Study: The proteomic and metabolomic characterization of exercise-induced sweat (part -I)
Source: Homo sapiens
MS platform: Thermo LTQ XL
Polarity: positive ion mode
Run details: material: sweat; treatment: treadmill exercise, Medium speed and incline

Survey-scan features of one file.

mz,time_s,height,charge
186.870,2,1.4e5,-
116.071,6,1.6e5,-
124.086,8,1.4e5,-
74.060,10,1.5e5,-
116.070,20,1.8e5,-
124.087,25,1.4e5,-
186.867,30,1.4e5,-
350.327,34,2.2e5,-
322.296,34,3.0e5,-
436.400,34,2.3e5,-
392.374,34,1.4e5,-
464.429,34,1.4e5,-
366.320,34,4.4e5,-
116.070,34,1.6e5,-
480.425,34,2.1e5,-
382.280,34,7.8e5,1
338.253,34,6.8e5,-
444.333,34,3.0e5,-
400.304,34,2.7e5,-
163.133,34,2.6e5,-
321.228,34,2.5e5,-
180.159,34,1.6e5,-
426.305,35,7.1e5,-
500.381,35,2.7e5,-
514.356,35,5.3e5,-
500.376,35,2.7e5,-
442.336,35,1.9e5,-
470.331,35,5.9e5,-
207.159,35,4.4e5,-
224.186,35,2.3e5,-
238.120,36,4.6e5,-
251.185,36,3.3e5,-
118.086,37,2.3e5,-
186.890,37,1.5e5,-
314.217,37,2.1e5,-
402.269,37,2.7e5,-
446.296,38,1.9e5,-
476.305,39,1.8e6,1
520.331,39,1.2e6,-
489.314,39,5.0e5,-
388.253,39,3.0e6,1
239.149,39,2.4e6,1
300.201,39,2.3e6,1
432.280,39,2.3e6,1
283.175,39,8.2e5,-
467.300,39,7.0e5,-
511.328,39,5.6e5,-
305.157,39,4.7e5,-
437.236,39,4.3e5,-
344.228,39,2.8e6,1
256.175,39,2.1e6,1
212.149,39,1.9e6,-
261.131,39,1.2e6,-
445.287,39,8.5e5,-
423.274,39,5.4e5,-
393.209,39,4.6e5,-
186.891,39,3.1e5,-
130.159,40,6.9e5,-
230.247,40,3.4e5,-
217.104,40,1.3e6,-
206.138,40,1.0e6,-
195.122,41,4.6e6,1
284.206,41,4.8e5,-
240.180,41,7.5e5,-
185.128,41,1.7e5,-
79.021,42,1.9e5,-
116.070,44,1.5e5,-
123.055,45,5.2e5,-
74.060,46,1.4e5,-
256.177,47,1.6e5,-
121.039,47,1.6e6,-
100.112,47,4.2e5,-
139.050,47,1.7e7,1
161.032,48,6.4e5,-
253.119,49,1.8e5,-
110.081,49,2.8e5,-
74.060,49,1.8e5,-
90.055,52,1.4e5,-
116.070,52,1.7e5,-
427.157,53,1.4e5,-
64.016,53,1.4e7,1
121.072,53,4.9e5,-
102.066,53,3.2e5,-
230.248,53,2.3e5,-
61.039,54,7.7e6,-
105.042,54,2.6e6,1
83.021,54,1.5e5,-
79.990,54,1.5e6,-
427.161,54,1.8e5,-
78.066,55,5.0e5,-
409.151,55,2.0e5,-
325.193,55,1.7e5,-
96.044,56,2.6e5,-
293.244,58,3.5e5,-
116.070,58,1.5e5,-
74.096,58,1.4e6,-
186.879,59,1.7e5,-
178.134,59,5.2e5,-
123.055,59,1.5e5,-
186.863,60,1.4e5,-
102.127,62,3.8e5,-
88.075,62,2.5e5,-
162.149,62,4.0e5,-
186.864,63,1.6e5,-
235.119,65,1.4e6,1
343.295,65,9.0e5,1
139.050,66,4.1e7,1
186.882,66,1.9e5,-
121.040,66,1.5e5,-
178.143,68,2.1e6,1
227.125,68,5.6e5,-
87.091,68,1.7e5,-
136.048,68,1.6e5,-
114.066,69,2.1e6,-
90.055,69,2.4e5,-
118.086,70,2.8e5,-
132.138,71,1.7e5,-
116.070,71,2.2e5,-
146.118,71,1.4e5,-
105.110,77,5.6e5,-
186.870,77,1.5e5,-
104.107,77,8.9e6,-
102.091,78,3.0e5,-
134.117,80,2.5e5,-
344.299,80,1.5e5,-
94.065,81,1.7e5,-
241.203,81,1.6e5,-
150.112,83,7.9e5,-
177.043,84,6.4e5,-
179.040,84,5.0e5,-
285.047,84,3.2e5,-
283.051,84,2.3e5,-
181.037,84,1.9e5,-
287.043,84,1.6e5,-
134.117,85,1.6e7,1
164.128,85,2.0e6,1
72.081,87,1.6e5,-
90.091,87,3.2e6,-
195.122,87,2.0e5,-
91.094,88,1.8e5,-
116.070,88,1.5e5,-
104.107,89,3.0e5,-
287.233,89,2.0e5,-
231.084,90,1.4e5,-
254.160,91,1.9e5,-
88.075,92,3.2e5,-
116.070,95,1.5e5,-
91.094,99,1.5e5,-
90.091,99,2.5e6,-
217.104,100,1.5e5,-
74.060,103,1.5e5,-
186.877,103,1.5e5,-
164.128,103,3.3e5,-
134.117,103,1.5e6,-
87.091,105,1.4e5,-
217.104,106,1.7e5,-
186.868,107,1.6e5,-
116.070,109,1.4e5,-
73.076,111,1.4e5,-
87.091,113,1.6e5,-
186.870,113,1.7e5,-
87.092,115,1.4e5,-
116.070,115,1.5e5,-
186.882,119,1.4e5,-
186.873,121,1.6e5,-
87.091,125,1.7e5,-
231.170,125,3.1e5,-
116.071,125,1.4e5,-
186.871,129,1.6e5,-
74.096,130,1.5e6,-
195.123,130,1.6e5,-
116.070,131,1.6e5,-
106.086,132,9.7e5,-
126.022,135,2.5e5,-
217.105,136,1.4e5,-
100.112,138,3.5e5,-
74.060,140,1.5e5,-
116.070,141,1.7e5,-
195.123,141,1.9e5,-
186.862,141,1.6e5,-
124.087,151,1.5e5,-
70.065,154,1.4e5,-
186.884,155,1.4e5,-
182.160,156,1.9e5,-
115.086,157,3.8e6,1
116.070,159,1.6e5,-
409.155,160,1.5e5,-
74.060,163,1.5e5,-
118.086,167,6.6e5,-
166.086,169,3.3e6,1
130.050,169,2.4e5,-
132.102,170,7.3e6,-
175.110,170,8.0e5,-
133.105,171,4.7e5,-
176.113,171,1.1e7,-
116.070,172,1.8e5,-
174.014,172,1.5e5,-
139.119,172,1.4e7,-
129.104,172,5.5e5,-
120.080,173,2.4e5,-
